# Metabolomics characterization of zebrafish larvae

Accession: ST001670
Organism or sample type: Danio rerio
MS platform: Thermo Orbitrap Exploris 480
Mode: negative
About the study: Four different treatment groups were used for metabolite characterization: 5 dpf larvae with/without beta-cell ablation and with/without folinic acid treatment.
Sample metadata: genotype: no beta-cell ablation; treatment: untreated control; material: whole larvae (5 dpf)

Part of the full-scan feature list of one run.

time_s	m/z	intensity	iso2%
435	116.929	8.5e4	-
436	457.194	5.6e5	-
436	492.712	4.2e5	-
436	475.129	2.5e5	-
436	136.024	2.4e5	-
436	476.092	1.8e5	-
436	464.202	1.8e5	-
436	272.161	1.6e5	-
436	554.246	1.6e5	-
436	585.253	1.5e5	-
436	298.024	1.5e5	-
436	297.015	1.4e5	-
436	392.053	1.4e5	-
436	278.052	1.3e5	-
436	349.070	1.2e5	-
436	287.020	9.7e4	-
436	676.327	9.4e4	-
436	447.587	7.4e4	-
436	187.109	7.0e4	-
436	364.028	6.5e5	-
436	394.039	4.6e5	-
436	625.119	4.2e5	-
436	249.978	4.1e5	-
436	218.034	4.1e5	-
436	376.064	3.8e5	-
436	519.064	3.8e5	-
436	360.071	3.5e5	-
436	310.036	3.3e5	-
436	412.078	3.2e5	-
436	331.947	2.8e5	-
436	567.141	2.6e5	-
436	381.108	2.5e5	-
436	182.013	2.5e5	-
436	98.972	2.2e5	-
436	549.230	2.0e5	-
436	168.991	1.8e5	-
436	391.122	1.7e5	-
436	360.178	1.7e5	-
436	233.963	1.7e5	-
436	334.121	1.7e5	-
436	419.702	1.7e5	-
436	392.125	1.6e5	-
436	411.577	1.6e5	-
436	250.964	1.5e5	-
436	534.083	1.5e5	-
436	325.055	1.2e5	-
436	176.949	1.2e5	-
436	530.247	1.1e5	-
436	420.568	1.1e5	-
436	149.009	1.0e5	-
436	461.129	1.0e5	-
436	374.157	9.8e4	-
436	252.486	9.8e4	-
436	548.226	7.8e4	-
436	455.167	6.9e4	-
437	363.020	5.6e5	-
437	347.013	4.7e5	-
437	271.926	4.5e5	-
437	412.112	4.0e5	-
437	347.025	3.9e5	-
437	344.015	3.9e5	-
437	174.005	3.6e5	-
437	169.994	2.9e5	-
437	451.220	2.8e5	-
437	327.984	2.7e5	-
437	382.039	2.7e5	-
437	342.000	2.4e5	-
437	263.071	2.3e5	-
437	404.976	2.3e5	-
437	312.558	2.1e5	-
437	120.070	2.1e5	-
437	156.997	2.1e5	-
437	231.968	1.9e5	-
437	380.023	1.8e5	-
437	843.715	1.7e5	-
437	360.141	1.5e5	-
437	515.638	1.4e5	-
437	243.099	1.2e5	-
437	254.004	1.1e5	-
437	237.008	1.1e5	-
438	413.043	6.0e5	-
438	613.140	5.8e5	-
438	339.983	5.4e5	-
438	259.076	4.9e5	-
438	507.061	4.4e5	-
438	285.945	3.2e5	-
438	295.094	1.8e5	-
438	491.106	6.0e5	-
438	297.086	5.5e5	-
438	479.084	5.1e5	-
438	377.166	4.2e5	-
438	140.987	4.1e5	-
438	358.084	3.3e5	-
438	373.173	3.2e5	-
438	347.039	3.0e5	-
438	481.013	2.8e5	-
438	323.029	2.7e5	-
438	407.037	2.3e5	-
438	289.124	1.9e5	-
438	301.144	1.9e5	-
438	440.080	1.8e5	-
438	322.045	1.8e5	-
438	168.982	1.6e5	-
438	332.046	1.6e5	-
438	425.046	1.3e5	-
438	211.039	7.7e4	-
439	432.030	6.0e5	-
439	154.975	5.4e5	-
439	193.035	5.3e5	-
439	491.055	5.2e5	-
439	367.955	4.0e5	-
439	673.268	3.5e5	-
439	185.028	3.4e5	-
439	325.068	3.3e5	-
439	316.091	2.6e5	-
439	209.030	2.5e5	-
439	529.134	2.4e5	-
439	343.138	2.4e5	-
439	268.974	2.0e5	-
439	352.064	1.9e5	-
439	430.194	1.7e5	-
439	341.083	1.5e5	-
439	412.040	1.5e5	-
440	285.069	3.5e5	-
440	320.093	2.2e5	-
440	267.962	2.0e5	-
440	238.964	1.7e5	-
440	233.025	1.6e5	-
440	418.040	6.4e5	-
440	154.064	5.6e5	-
440	336.131	5.2e5	-
440	212.033	4.8e5	-
440	326.989	3.5e5	-
440	517.112	3.3e5	-
440	147.043	3.1e5	-
440	133.046	2.9e5	-
440	186.992	2.8e5	-
440	628.113	2.8e5	-
440	324.094	2.7e5	-
440	357.081	1.9e5	-
440	252.041	1.8e5	-
441	332.006	4.1e5	-
441	120.032	3.3e5	-
441	309.073	2.1e5	-
442	161.046	4.1e5	-
442	142.975	3.9e5	-
442	184.073	3.4e5	-
442	714.994	3.4e5	-
442	632.100	3.1e5	-
442	211.026	6.4e5	-
442	120.981	6.3e5	-
442	118.041	5.9e5	-
442	167.066	5.5e5	-
442	245.026	4.7e5	-
442	123.048	4.4e5	-
442	581.089	4.3e5	-
442	531.098	4.3e5	-
442	74.024	4.1e5	-
442	130.062	4.0e5	-
442	105.038	3.9e5	-
442	730.077	3.8e5	-
442	196.062	3.3e5	-
442	149.055	2.8e5	-
442	285.058	2.6e5	-
442	267.953	2.2e5	-
442	117.046	2.0e5	-
443	709.124	4.4e5	-
443	239.077	4.3e5	-
443	509.065	4.3e5	-
443	382.101	4.2e5	-
443	511.165	3.8e5	-
443	113.024	3.6e5	-
443	523.999	3.6e5	-
443	807.101	3.3e5	-
443	289.985	3.2e5	-
443	216.051	2.7e5	-
443	314.905	2.5e5	-
443	227.079	2.4e5	-
444	75.535	6.2e5	-
444	225.062	3.9e5	-
444	610.145	3.8e5	-
444	97.960	3.7e5	-
444	98.964	3.4e5	-
444	694.041	2.4e5	-
444	178.940	5.3e5	-
444	197.102	5.3e5	-
444	402.099	5.1e5	-
444	286.129	4.6e5	-
444	238.128	4.4e5	-
444	360.142	4.4e5	-
444	285.973	3.9e5	-
444	324.117	3.6e5	-
444	475.144	3.2e5	-
444	112.052	2.9e5	-
444	71.014	2.7e5	-
444	196.941	2.5e5	-
444	236.023	2.3e5	-
444	226.177	1.5e5	-
445	400.652	5.5e5	-
445	196.923	5.4e5	-
